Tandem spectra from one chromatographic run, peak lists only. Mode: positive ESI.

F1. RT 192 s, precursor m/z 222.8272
(170.1176 : 100) (175.1025 : 14) (181.1048 : 10) (184.1317 : 16) (187.1130 : 11) (192.2077 : 13) (193.1436 : 17) (199.1475 : 33) (210.1897 : 9) (220.1354 : 41)

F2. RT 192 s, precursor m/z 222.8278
(170.1185 : 67) (178.9953 : 46) (182.1154 : 64) (184.1338 : 73) (189.1624 : 37) (196.0936 : 38) (196.1324 : 65) (197.1245 : 42) (199.1479 : 100) (200.1484 : 66) (203.0849 : 47) (210.1567 : 41) (214.1407 : 81) (217.1643 : 55)

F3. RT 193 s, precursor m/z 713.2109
(172.1171 : 11) (253.2220 : 11) (302.2490 : 38) (310.1095 : 11) (341.1929 : 11) (347.3040 : 100) (348.3095 : 15) (396.2437 : 14) (490.8801 : 12) (527.0324 : 13) (537.1904 : 12) (612.2261 : 12) (621.4090 : 55) (622.4109 : 37)

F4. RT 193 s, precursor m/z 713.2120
(174.1584 : 23) (217.0886 : 10) (252.7129 : 29) (253.2191 : 13) (302.2515 : 32) (320.1682 : 10) (347.3054 : 83) (348.3050 : 29) (396.2401 : 20) (504.4036 : 16) (567.1369 : 10) (579.5710 : 9) (621.4103 : 100) (622.4182 : 34)

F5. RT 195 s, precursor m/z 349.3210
(200.0672 : 9) (201.1603 : 20) (202.1047 : 11) (202.1628 : 8) (212.1317 : 9) (283.1208 : 9) (286.2570 : 18) (302.1601 : 9) (302.2488 : 11) (304.2629 : 100) (305.2727 : 26) (306.2729 : 13) (331.3151 : 18) (349.3181 : 57)

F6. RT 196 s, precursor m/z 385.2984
(201.1618 : 11) (225.1694 : 8) (259.0210 : 8) (270.0645 : 10) (271.0488 : 10) (277.9142 : 10) (285.1319 : 9) (304.2638 : 71) (305.2779 : 15) (332.2204 : 8) (335.2317 : 12) (349.3205 : 100) (350.3239 : 8) (377.3094 : 8)

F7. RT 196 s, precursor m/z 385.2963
(171.9367 : 12) (175.0808 : 8) (187.1843 : 8) (201.1608 : 16) (206.1112 : 10) (246.1291 : 8) (286.2512 : 18) (304.2614 : 90) (305.2641 : 41) (313.2009 : 9) (319.0978 : 10) (349.3222 : 100) (350.3190 : 23) (366.2147 : 8)

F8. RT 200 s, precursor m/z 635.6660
(201.1612 : 7) (240.8723 : 10) (286.2560 : 8) (304.2608 : 41) (349.3207 : 100) (350.3195 : 25) (351.3231 : 11) (412.8454 : 9) (412.9335 : 8) (415.7036 : 7) (477.9547 : 8) (483.1229 : 7) (489.3590 : 7) (570.1497 : 7)

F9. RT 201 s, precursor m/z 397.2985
(193.0843 : 8) (220.1828 : 8) (226.0837 : 9) (234.9843 : 9) (239.0845 : 11) (249.1043 : 9) (252.0647 : 11) (304.2650 : 100) (305.2649 : 16) (331.1025 : 10) (350.2391 : 10) (353.1761 : 10) (357.0857 : 12) (378.2624 : 9)

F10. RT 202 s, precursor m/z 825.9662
(349.3328 : 17) (354.9983 : 12) (378.1291 : 11) (445.0800 : 11) (530.9521 : 13) (537.5630 : 15) (569.1710 : 12) (592.8325 : 11) (638.1454 : 11) (666.2847 : 12) (694.0148 : 14) (723.7593 : 12) (822.0080 : 13) (825.9569 : 100)

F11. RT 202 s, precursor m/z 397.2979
(187.0931 : 11) (191.1803 : 10) (202.1703 : 13) (219.1769 : 10) (220.1323 : 10) (223.0888 : 11) (234.0751 : 12) (301.1350 : 9) (302.7679 : 9) (304.2665 : 100) (305.2664 : 64) (307.0606 : 9) (310.1735 : 10) (358.0971 : 9)

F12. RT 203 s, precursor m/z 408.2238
(244.1555 : 14) (276.1815 : 100) (277.1855 : 11)

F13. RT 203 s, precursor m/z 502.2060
(168.9729 : 8) (212.0968 : 12) (245.1663 : 11) (255.1923 : 9) (275.0777 : 11) (276.1796 : 100) (277.1842 : 18) (297.0641 : 9) (308.9703 : 13) (351.0051 : 9) (365.1556 : 9) (369.1594 : 11) (396.2291 : 11) (425.3108 : 9)

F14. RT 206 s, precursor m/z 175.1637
(173.1303 : 100)

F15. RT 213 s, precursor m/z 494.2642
(202.0735 : 5) (244.0944 : 5) (317.9658 : 7) (332.9731 : 5) (339.1579 : 6) (353.1908 : 7) (365.3067 : 5) (388.2027 : 7) (412.2237 : 30) (413.2362 : 7) (414.2464 : 6) (430.6677 : 7) (466.2733 : 7) (494.2631 : 100)

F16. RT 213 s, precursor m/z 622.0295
(199.1041 : 12) (269.9372 : 13) (292.0125 : 17) (326.1647 : 14) (338.9790 : 13) (356.8941 : 12) (375.1842 : 17) (381.0306 : 19) (386.0172 : 12) (453.0522 : 12) (475.9947 : 18) (540.0167 : 22) (567.3073 : 15) (622.0245 : 100)

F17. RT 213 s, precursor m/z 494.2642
(229.0830 : 4) (282.9065 : 4) (293.1779 : 5) (309.0006 : 5) (310.1365 : 5) (340.1056 : 5) (345.0267 : 4) (350.1107 : 5) (353.1875 : 6) (379.0362 : 5) (412.2218 : 39) (413.2284 : 19) (435.2236 : 5) (494.2646 : 100)

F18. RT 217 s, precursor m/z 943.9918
(223.0587 : 15) (224.1622 : 14) (371.0648 : 21) (387.1903 : 15) (414.2731 : 16) (451.4890 : 15) (460.9769 : 14) (534.1227 : 17) (589.1180 : 15) (595.7363 : 14) (633.2685 : 15) (822.7859 : 14) (902.0091 : 23) (943.9929 : 100)

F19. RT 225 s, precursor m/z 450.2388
(184.0763 : 6) (197.0483 : 8) (210.0401 : 6) (211.0952 : 6) (216.0629 : 10) (256.1875 : 7) (269.0900 : 6) (301.9334 : 5) (310.0257 : 6) (358.9926 : 5) (398.9506 : 5) (406.2145 : 8) (422.2599 : 12) (450.2384 : 100)

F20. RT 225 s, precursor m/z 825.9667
(289.1789 : 11) (353.0576 : 15) (396.1208 : 11) (414.0262 : 15) (417.2277 : 11) (498.7561 : 16) (502.8831 : 11) (670.3191 : 11) (749.8199 : 11) (772.3068 : 15) (787.8116 : 11) (792.3705 : 11) (822.0320 : 11) (825.9689 : 100)

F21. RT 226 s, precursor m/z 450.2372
(197.0908 : 6) (222.0405 : 6) (223.1130 : 7) (236.1429 : 6) (257.1021 : 6) (270.1039 : 9) (272.9367 : 6) (292.0485 : 10) (319.1133 : 7) (361.2464 : 9) (374.1960 : 8) (392.0618 : 8) (422.2496 : 13) (450.2369 : 100)

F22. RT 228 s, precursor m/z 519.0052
(212.0876 : 41) (232.0093 : 48) (316.9920 : 59) (323.0742 : 42) (387.1113 : 44) (395.4819 : 80) (411.2457 : 49) (423.4689 : 42) (424.4878 : 50) (433.4790 : 100) (442.5021 : 44) (460.5034 : 56) (464.7176 : 44) (474.2848 : 44)

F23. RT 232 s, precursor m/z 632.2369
(211.1163 : 18) (308.1573 : 26) (427.8250 : 17) (431.2347 : 23) (444.2298 : 21) (476.2440 : 27) (490.2654 : 18) (506.2680 : 100) (507.2650 : 33) (534.2565 : 53) (535.2751 : 22) (552.2669 : 67) (553.2780 : 28) (632.2421 : 48)

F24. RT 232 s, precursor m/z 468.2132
(236.1475 : 16) (258.1199 : 13) (263.1769 : 14) (337.1537 : 14) (354.7404 : 18) (365.1873 : 100) (366.1918 : 16) (396.2273 : 30) (409.1732 : 27) (410.1924 : 14) (425.1964 : 14) (427.0352 : 14) (440.2299 : 21) (442.2281 : 14)

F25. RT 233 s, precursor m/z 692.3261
(195.1192 : 13) (235.1468 : 15) (312.1763 : 31) (318.1873 : 14) (340.1578 : 15) (370.2224 : 15) (378.2023 : 18) (379.2205 : 15) (388.2237 : 100) (406.2390 : 37) (449.2483 : 15) (452.2342 : 26) (466.2503 : 15) (467.2549 : 14)

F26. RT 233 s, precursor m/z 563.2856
(207.1149 : 11) (236.1519 : 14) (254.0783 : 12) (289.1060 : 12) (306.9471 : 15) (361.8775 : 12) (384.7808 : 13) (395.0535 : 13) (417.2189 : 100) (418.2198 : 48) (433.9119 : 19) (476.2361 : 14) (476.2705 : 13) (548.2498 : 14)

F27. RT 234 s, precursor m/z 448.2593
(181.0869 : 12) (184.0746 : 9) (196.0616 : 13) (234.1230 : 9) (256.1444 : 9) (262.1110 : 13) (279.1832 : 10) (319.0894 : 9) (338.1175 : 14) (359.1756 : 9) (359.2450 : 20) (398.9515 : 9) (420.2654 : 19) (448.2592 : 100)

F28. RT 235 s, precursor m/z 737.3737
(175.1277 : 5) (277.2014 : 4) (280.2252 : 3) (320.8210 : 3) (344.0543 : 3) (359.2433 : 3) (392.0246 : 4) (408.2309 : 3) (476.2563 : 6) (581.1815 : 4) (587.0908 : 3) (663.1205 : 4) (709.3861 : 5) (737.3717 : 100)

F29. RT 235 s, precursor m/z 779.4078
(295.1647 : 7) (432.2077 : 7) (478.9211 : 7) (479.2196 : 6) (518.6523 : 6) (558.6379 : 9) (561.9654 : 6) (579.7320 : 6) (659.1342 : 6) (693.9978 : 18) (761.3983 : 39) (762.3876 : 13) (763.4193 : 6) (779.4078 : 100)

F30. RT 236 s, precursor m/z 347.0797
(175.0109 : 67) (181.1001 : 18) (193.0136 : 36) (211.0286 : 51) (223.0813 : 14) (229.0350 : 100) (237.1234 : 12) (246.1869 : 21) (256.2222 : 23) (264.0980 : 17) (270.1761 : 17) (271.1219 : 12) (286.1168 : 14) (345.2374 : 17)

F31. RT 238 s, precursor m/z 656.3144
(184.0919 : 15) (314.0001 : 16) (323.1062 : 15) (417.2148 : 34) (418.2219 : 34) (469.1872 : 17) (476.1279 : 15) (476.2564 : 100) (477.2420 : 17) (478.2638 : 19) (531.1834 : 19) (573.2974 : 16) (654.2977 : 62) (656.3169 : 69)

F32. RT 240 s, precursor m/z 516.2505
(224.9404 : 12) (226.1460 : 10) (231.1520 : 12) (239.1073 : 10) (266.9256 : 14) (269.0679 : 10) (274.8203 : 10) (345.1925 : 10) (346.1475 : 9) (370.0539 : 14) (458.2171 : 16) (484.3034 : 10) (488.2681 : 13) (516.2432 : 100)

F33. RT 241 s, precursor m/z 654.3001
(184.0713 : 12) (299.1595 : 10) (403.9555 : 8) (417.2170 : 100) (418.2238 : 35) (419.2155 : 11) (448.2632 : 9) (450.1087 : 9) (474.2389 : 24) (476.2479 : 24) (530.7298 : 8) (562.2452 : 13) (603.3102 : 9) (654.2996 : 82)

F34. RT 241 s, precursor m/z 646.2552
(215.1449 : 28) (424.4705 : 25) (447.2287 : 58) (476.2543 : 45) (477.2280 : 38) (477.2650 : 25) (478.2690 : 76) (506.2684 : 100) (507.2589 : 57) (524.2728 : 41) (534.2595 : 37) (552.2676 : 55) (618.2549 : 36) (646.2480 : 85)

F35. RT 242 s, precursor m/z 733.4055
(185.0497 : 6) (208.0640 : 6) (227.1218 : 6) (422.2221 : 5) (467.2024 : 5) (476.2270 : 6) (478.2570 : 6) (552.2959 : 5) (558.2719 : 7) (647.9124 : 6) (663.3737 : 6) (709.3437 : 5) (719.4249 : 7) (733.4071 : 100)

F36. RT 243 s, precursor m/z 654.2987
(184.0755 : 12) (247.0662 : 11) (380.6544 : 14) (417.2148 : 100) (418.2129 : 22) (424.7313 : 10) (448.2574 : 15) (449.2668 : 26) (474.2505 : 11) (476.2601 : 24) (477.2609 : 18) (526.3845 : 12) (534.2450 : 38) (654.3022 : 89)

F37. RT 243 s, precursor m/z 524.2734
(415.2011 : 38) (417.2267 : 46) (433.2135 : 29) (447.2312 : 55) (449.2444 : 43) (450.2457 : 27) (453.9621 : 25) (465.2393 : 53) (478.2719 : 30) (492.2555 : 100) (496.2848 : 72) (497.2872 : 43) (506.2647 : 69) (507.2737 : 29)

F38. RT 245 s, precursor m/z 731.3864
(180.1087 : 9) (257.1252 : 9) (398.1879 : 10) (437.2107 : 10) (451.4991 : 10) (500.6044 : 10) (506.2427 : 9) (508.5163 : 9) (539.1320 : 9) (544.3106 : 11) (568.2175 : 8) (594.7760 : 9) (661.3522 : 13) (731.3887 : 100)

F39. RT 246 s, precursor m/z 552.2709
(190.1621 : 7) (323.1026 : 8) (417.2311 : 7) (421.1526 : 7) (433.2505 : 65) (434.2571 : 16) (475.2266 : 7) (477.2424 : 11) (506.2640 : 9) (507.2621 : 13) (534.2581 : 100) (535.2653 : 29) (546.2111 : 7) (552.2653 : 17)

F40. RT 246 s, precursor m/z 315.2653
(169.1029 : 15) (171.0437 : 17) (174.0777 : 14) (174.1284 : 16) (179.0722 : 15) (195.1095 : 15) (219.2045 : 11) (224.1593 : 18) (237.1893 : 12) (247.9521 : 17) (254.2114 : 100) (255.2152 : 45) (299.2072 : 16) (312.2661 : 11)

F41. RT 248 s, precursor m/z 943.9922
(295.1461 : 9) (443.0916 : 9) (451.4940 : 8) (480.4855 : 9) (508.6546 : 8) (580.7930 : 11) (599.1411 : 9) (660.7930 : 7) (695.5181 : 11) (700.1218 : 9) (711.0829 : 8) (717.2736 : 8) (832.1860 : 8) (943.9916 : 100)

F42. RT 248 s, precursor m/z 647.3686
(237.0046 : 4) (374.0152 : 4) (447.2221 : 3) (471.6887 : 3) (476.2460 : 4) (526.2435 : 3) (548.2883 : 4) (559.3145 : 6) (577.3322 : 3) (589.3337 : 3) (626.3239 : 3) (629.3643 : 15) (630.3531 : 5) (647.3669 : 100)

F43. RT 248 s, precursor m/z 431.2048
(200.0861 : 65) (229.1200 : 61) (236.1633 : 61) (237.1493 : 60) (243.1176 : 63) (264.2062 : 62) (279.1641 : 100) (298.2253 : 74) (307.0502 : 57) (338.1204 : 71) (344.1993 : 68) (356.2547 : 57) (365.7231 : 78) (399.1795 : 61)

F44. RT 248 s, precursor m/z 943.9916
(185.0086 : 24) (405.2932 : 14) (414.9457 : 19) (424.4669 : 27) (472.1198 : 17) (599.4548 : 21) (669.2036 : 18) (671.1524 : 17) (671.7906 : 15) (726.8842 : 19) (790.2798 : 15) (824.6409 : 15) (901.9829 : 27) (943.9897 : 100)

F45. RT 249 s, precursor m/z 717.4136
(270.0519 : 4) (336.0424 : 3) (509.7456 : 3) (522.3615 : 3) (555.2199 : 4) (646.3563 : 3) (648.1963 : 3) (659.3815 : 6) (660.3582 : 3) (660.4183 : 3) (679.2894 : 3) (702.3667 : 3) (715.3914 : 14) (717.4087 : 100)

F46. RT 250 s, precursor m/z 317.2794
(197.1130 : 5) (208.9384 : 13) (226.0692 : 10) (228.8759 : 9) (238.2185 : 100) (239.2208 : 6) (243.0561 : 15) (250.9231 : 11) (254.2355 : 17) (256.2256 : 58) (288.8700 : 18) (300.0456 : 15) (310.1918 : 13) (315.1677 : 7)

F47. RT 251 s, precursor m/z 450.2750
(194.0917 : 11) (235.0937 : 11) (247.9852 : 13) (258.1452 : 18) (332.1407 : 12) (362.1117 : 10) (378.2182 : 11) (402.0356 : 10) (405.2505 : 34) (419.2300 : 29) (422.2815 : 33) (423.2924 : 13) (448.2576 : 100) (450.2706 : 50)

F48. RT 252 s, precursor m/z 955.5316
(450.2737 : 19) (478.2692 : 100) (479.2691 : 31) (480.2749 : 7)

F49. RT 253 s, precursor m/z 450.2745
(214.0789 : 10) (215.1227 : 10) (228.1031 : 10) (241.0847 : 15) (254.1211 : 10) (315.2016 : 11) (405.2449 : 15) (419.2315 : 18) (420.2360 : 13) (422.1603 : 13) (430.2497 : 12) (433.0473 : 15) (448.2572 : 100) (450.2707 : 30)

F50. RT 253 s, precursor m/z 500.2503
(193.1253 : 12) (208.8808 : 12) (229.9240 : 11) (270.1546 : 15) (312.1101 : 13) (379.1622 : 21) (387.2024 : 11) (423.2281 : 12) (433.9497 : 16) (450.5506 : 11) (453.0227 : 13) (473.2608 : 21) (481.3021 : 11) (500.2499 : 100)

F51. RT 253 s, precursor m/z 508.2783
(198.0891 : 6) (233.0386 : 5) (309.1817 : 5) (332.1306 : 4) (345.1760 : 6) (397.9006 : 4) (430.2068 : 9) (434.2366 : 4) (434.6615 : 6) (449.2352 : 4) (450.2501 : 4) (478.2339 : 4) (480.2749 : 4) (508.2834 : 100)

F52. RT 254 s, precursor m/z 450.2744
(176.1443 : 12) (209.0909 : 8) (214.1273 : 8) (241.1318 : 9) (266.9288 : 9) (334.9844 : 8) (344.1541 : 8) (345.0460 : 8) (358.1367 : 8) (361.1753 : 8) (403.2898 : 11) (419.2320 : 43) (448.2557 : 100) (450.2729 : 31)

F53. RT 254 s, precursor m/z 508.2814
(195.1021 : 8) (213.0807 : 8) (252.9454 : 10) (306.1429 : 10) (320.1607 : 7) (378.1259 : 10) (433.2059 : 9) (452.2254 : 8) (453.9543 : 9) (473.2344 : 8) (476.2512 : 7) (477.2561 : 9) (482.2660 : 7) (508.2812 : 100)

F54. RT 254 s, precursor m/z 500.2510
(251.2147 : 23) (297.0592 : 23) (334.1069 : 16) (343.1241 : 31) (377.9890 : 16) (395.1875 : 16) (397.1740 : 20) (417.2204 : 20) (422.0090 : 18) (471.2531 : 18) (472.2574 : 36) (473.2532 : 25) (497.3065 : 16) (500.2500 : 100)

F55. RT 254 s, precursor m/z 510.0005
(264.1407 : 17) (264.9518 : 21) (395.4848 : 30) (433.2174 : 30) (433.4965 : 31) (437.1175 : 27) (442.4885 : 23) (451.4848 : 18) (452.2241 : 21) (477.2624 : 28) (478.2352 : 41) (482.2662 : 21) (486.9425 : 18) (508.2592 : 100)

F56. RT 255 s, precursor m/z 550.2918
(184.0801 : 21) (185.0733 : 20) (236.1445 : 26) (388.1092 : 20) (416.2015 : 19) (417.2157 : 27) (417.2379 : 24) (475.2611 : 79) (476.2639 : 32) (477.2635 : 25) (492.2360 : 31) (532.2791 : 100) (533.2782 : 32) (550.2867 : 54)

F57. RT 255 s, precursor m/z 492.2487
(190.1228 : 5) (192.1400 : 13) (204.1359 : 8) (416.2107 : 5) (417.2190 : 24) (418.2244 : 9) (419.2296 : 15) (433.2064 : 15) (434.2128 : 9) (435.2274 : 100) (436.2276 : 28) (448.2602 : 13) (476.2544 : 6) (492.2485 : 16)

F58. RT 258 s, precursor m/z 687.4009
(184.0728 : 6) (253.0990 : 6) (317.0260 : 5) (544.1056 : 5) (566.2859 : 5) (578.1525 : 6) (591.9123 : 6) (611.3073 : 5) (617.3528 : 12) (629.3976 : 5) (638.9982 : 6) (659.3744 : 9) (685.3827 : 18) (687.4009 : 100)

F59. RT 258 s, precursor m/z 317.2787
(199.1540 : 13) (201.0924 : 10) (210.1796 : 9) (211.1836 : 11) (214.1688 : 8) (238.2191 : 89) (239.0906 : 8) (239.2173 : 21) (242.1410 : 8) (256.2275 : 100) (262.0604 : 8) (266.9668 : 9) (282.9154 : 11) (285.0295 : 9)

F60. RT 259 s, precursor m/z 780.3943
(210.0920 : 4) (542.2907 : 6) (560.3009 : 31) (561.3019 : 9) (722.3538 : 100) (723.3560 : 37) (724.3597 : 11)

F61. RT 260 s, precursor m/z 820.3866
(560.3087 : 7) (624.2914 : 7) (625.3000 : 5) (682.3299 : 22) (683.3369 : 9) (700.3453 : 100) (701.3470 : 32) (702.3467 : 11) (820.3864 : 57)

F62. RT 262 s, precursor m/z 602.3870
(215.1253 : 22) (236.1470 : 52) (299.1965 : 37) (303.1855 : 18) (331.1960 : 26) (360.2019 : 23) (438.2458 : 29) (520.3243 : 100) (521.3250 : 21) (534.3301 : 21) (538.3370 : 34) (539.3305 : 16) (553.3506 : 20) (600.3450 : 19)

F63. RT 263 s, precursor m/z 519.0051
(211.0369 : 28) (281.1111 : 27) (419.2297 : 31) (429.2170 : 100) (430.2258 : 40) (433.4762 : 33) (442.4855 : 59) (462.2358 : 83) (476.2538 : 72) (478.2530 : 28) (484.2257 : 30) (494.2571 : 37) (499.2227 : 29) (517.2668 : 28)

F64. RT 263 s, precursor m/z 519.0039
(217.0897 : 29) (305.0251 : 21) (333.1419 : 33) (376.4629 : 22) (377.4637 : 26) (386.4708 : 65) (424.4853 : 28) (429.2190 : 100) (430.2226 : 54) (431.1883 : 22) (451.4930 : 34) (462.2433 : 66) (472.2620 : 29) (517.4786 : 21)

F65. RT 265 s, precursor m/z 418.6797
(197.0963 : 13) (225.0902 : 100) (243.1044 : 18) (249.0946 : 20) (254.0933 : 15) (275.0734 : 19) (280.0999 : 14) (288.2108 : 13) (317.0824 : 13) (319.1322 : 41) (319.1881 : 16) (331.1717 : 13) (335.0893 : 14) (359.1406 : 23)

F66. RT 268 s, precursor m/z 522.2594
(417.2093 : 2) (429.2159 : 5) (476.2527 : 43) (477.2570 : 12) (478.2643 : 2) (520.2810 : 4) (522.2590 : 100)

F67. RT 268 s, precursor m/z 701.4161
(193.1232 : 2) (334.9984 : 2) (351.0871 : 2) (399.2713 : 2) (434.8331 : 2) (489.1500 : 2) (504.3308 : 8) (505.3250 : 1) (514.4409 : 1) (522.3428 : 4) (534.2711 : 2) (631.3693 : 5) (685.3101 : 2) (701.4145 : 100)

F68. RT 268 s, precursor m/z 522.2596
(429.2185 : 5) (476.2549 : 41) (477.2578 : 11) (520.2772 : 5) (522.2583 : 100)

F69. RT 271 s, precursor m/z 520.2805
(462.2385 : 100) (463.2393 : 25) (464.2457 : 6) (520.2791 : 19)

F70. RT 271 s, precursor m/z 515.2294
(202.9365 : 12) (219.2058 : 12) (236.1524 : 13) (259.1780 : 8) (276.9818 : 11) (277.0475 : 12) (300.0117 : 10) (323.1660 : 9) (355.1311 : 11) (368.1031 : 11) (408.2200 : 9) (437.2185 : 8) (451.2319 : 100) (452.2320 : 49)

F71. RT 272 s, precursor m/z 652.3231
(205.0512 : 10) (517.5549 : 10) (543.2487 : 32) (544.2637 : 26) (545.2570 : 10) (572.2727 : 71) (573.2764 : 22) (602.2859 : 20) (603.2917 : 26) (620.2945 : 100) (621.3022 : 52) (623.3143 : 14) (623.3652 : 10) (652.3192 : 18)

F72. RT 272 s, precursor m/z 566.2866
(184.0708 : 12) (233.1221 : 8) (236.1489 : 9) (415.1986 : 7) (417.2155 : 15) (460.2119 : 6) (476.2541 : 79) (477.2498 : 18) (491.2564 : 32) (492.2573 : 7) (518.3122 : 34) (548.2789 : 33) (549.2766 : 26) (566.2846 : 100)

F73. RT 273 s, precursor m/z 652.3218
(297.1438 : 8) (476.2560 : 18) (479.7485 : 9) (499.2221 : 9) (516.2893 : 10) (535.2983 : 8) (544.2875 : 13) (572.2747 : 77) (574.2871 : 22) (602.2814 : 15) (619.2927 : 9) (620.2920 : 100) (621.2969 : 36) (652.3133 : 13)

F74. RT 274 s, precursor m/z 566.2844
(236.1493 : 10) (237.1554 : 11) (418.2179 : 11) (448.2610 : 10) (476.2557 : 34) (477.2483 : 16) (491.2508 : 30) (518.3157 : 9) (534.2990 : 15) (548.2775 : 43) (549.2904 : 16) (550.2849 : 12) (564.3051 : 14) (566.2864 : 100)

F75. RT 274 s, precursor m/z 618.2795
(317.0267 : 6) (362.9774 : 5) (374.2091 : 5) (454.1704 : 5) (471.5020 : 7) (476.2579 : 11) (477.2668 : 6) (527.2518 : 5) (552.2174 : 6) (573.2900 : 5) (590.3033 : 8) (591.2784 : 7) (616.2812 : 7) (618.2805 : 100)

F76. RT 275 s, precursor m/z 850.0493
(334.1216 : 7) (335.1241 : 9) (336.1149 : 8) (544.2540 : 4) (592.2668 : 6) (608.2780 : 8) (609.2787 : 13) (610.2742 : 8) (611.2843 : 6) (666.3209 : 7) (808.0020 : 100) (809.0027 : 24) (809.9965 : 4)

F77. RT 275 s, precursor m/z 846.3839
(334.1207 : 32) (336.1182 : 13) (494.2723 : 10) (520.2337 : 10) (590.2513 : 10) (608.2778 : 35) (609.2778 : 24) (610.2869 : 11) (667.3265 : 10) (675.9935 : 12) (690.3050 : 10) (694.0150 : 10) (770.3233 : 10) (807.9992 : 100)

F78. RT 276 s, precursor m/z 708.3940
(173.1306 : 11) (199.1469 : 14) (201.1583 : 10) (226.0884 : 13) (255.2108 : 21) (273.2224 : 53) (274.2174 : 12) (280.1729 : 11) (310.2115 : 15) (390.2791 : 58) (391.2844 : 16) (408.2902 : 100) (409.2954 : 28) (450.3063 : 11)

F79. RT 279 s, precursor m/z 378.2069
(178.0389 : 16) (214.0478 : 20) (214.8737 : 15) (215.0847 : 100) (217.1043 : 39) (218.1074 : 18) (234.1093 : 15) (258.1507 : 15) (261.0908 : 19) (280.9907 : 14) (317.2020 : 13) (318.9327 : 16) (357.2520 : 14) (359.2410 : 17)

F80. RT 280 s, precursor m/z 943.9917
(175.1717 : 13) (401.1421 : 17) (424.4692 : 21) (451.1511 : 12) (618.9669 : 15) (631.1391 : 14) (634.1994 : 13) (686.1718 : 14) (696.1621 : 13) (735.2198 : 12) (779.6422 : 12) (837.0701 : 15) (940.5318 : 12) (943.9915 : 100)

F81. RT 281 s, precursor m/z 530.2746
(176.1016 : 13) (200.1242 : 14) (213.1253 : 15) (236.1458 : 23) (252.1355 : 18) (253.1546 : 31) (324.1527 : 13) (341.0459 : 17) (343.1383 : 18) (348.1968 : 35) (388.2264 : 48) (476.2520 : 100) (476.9497 : 14) (528.2536 : 21)

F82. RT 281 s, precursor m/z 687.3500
(212.1024 : 100) (213.1090 : 6) (476.2533 : 83) (477.2542 : 21) (478.2528 : 5) (685.3391 : 5)

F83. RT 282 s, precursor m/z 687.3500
(212.1020 : 76) (213.1069 : 18) (214.1103 : 7) (327.1188 : 5) (466.2420 : 5) (476.2556 : 100) (477.2582 : 32) (478.2694 : 5) (589.7764 : 5) (589.8196 : 5) (616.2815 : 5) (683.3245 : 5) (684.3317 : 5) (685.3791 : 6)

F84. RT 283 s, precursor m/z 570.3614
(167.0641 : 20) (236.1466 : 99) (285.1846 : 19) (331.1957 : 57) (360.1527 : 21) (426.2453 : 20) (456.2695 : 35) (477.2602 : 47) (518.2986 : 25) (519.3176 : 22) (520.3232 : 100) (521.3374 : 44) (536.2690 : 18) (536.3188 : 21)

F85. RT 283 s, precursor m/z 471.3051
(184.0732 : 26) (201.1213 : 23) (212.9881 : 20) (222.0885 : 19) (276.2372 : 16) (281.0955 : 17) (302.1949 : 40) (302.9860 : 19) (313.1777 : 15) (323.1226 : 15) (354.1554 : 15) (423.1907 : 21) (424.3052 : 32) (471.3105 : 100)

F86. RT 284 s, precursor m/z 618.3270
(236.1515 : 100) (237.1618 : 44) (252.1120 : 41) (265.1912 : 54) (348.0158 : 48) (371.8802 : 43) (410.2762 : 49) (492.2132 : 57) (512.3635 : 44) (534.3270 : 43) (561.3077 : 43) (584.3488 : 50) (586.3538 : 71) (598.3575 : 50)

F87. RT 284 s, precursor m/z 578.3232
(476.2551 : 100) (477.2577 : 36) (478.2621 : 8) (578.3208 : 34)

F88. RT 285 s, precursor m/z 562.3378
(184.0747 : 28) (236.1524 : 100) (266.1101 : 57) (294.1064 : 31) (323.1047 : 24) (421.0244 : 18) (475.2629 : 50) (476.2567 : 92) (485.2801 : 16) (504.2606 : 21) (528.3565 : 16) (542.3596 : 26) (544.2123 : 16) (560.3773 : 71)

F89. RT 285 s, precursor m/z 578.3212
(476.2545 : 100) (477.2569 : 28) (478.2573 : 6) (578.3226 : 35)

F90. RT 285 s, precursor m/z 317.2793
(187.1099 : 5) (189.0297 : 5) (194.0226 : 6) (199.1516 : 9) (210.1840 : 8) (222.9846 : 7) (225.0897 : 8) (228.1430 : 5) (238.2145 : 88) (239.2181 : 12) (256.2287 : 100) (256.2725 : 6) (257.2334 : 17) (266.2627 : 7)

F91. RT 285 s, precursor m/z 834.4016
(356.0708 : 7) (526.2499 : 9) (536.1302 : 6) (614.5544 : 8) (624.2860 : 14) (628.2817 : 7) (682.3359 : 31) (683.3343 : 26) (714.3611 : 100) (715.3618 : 46) (716.3597 : 12) (802.3737 : 10) (808.0024 : 13) (834.4015 : 56)

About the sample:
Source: Trachymyrmex septentrionalis fungus garden
Instrument: maXis
Extract: dichloromethane/methanol
Material: fungus garden
Method: C18 reversed phase, ESI, maXis Q-TOF
Study: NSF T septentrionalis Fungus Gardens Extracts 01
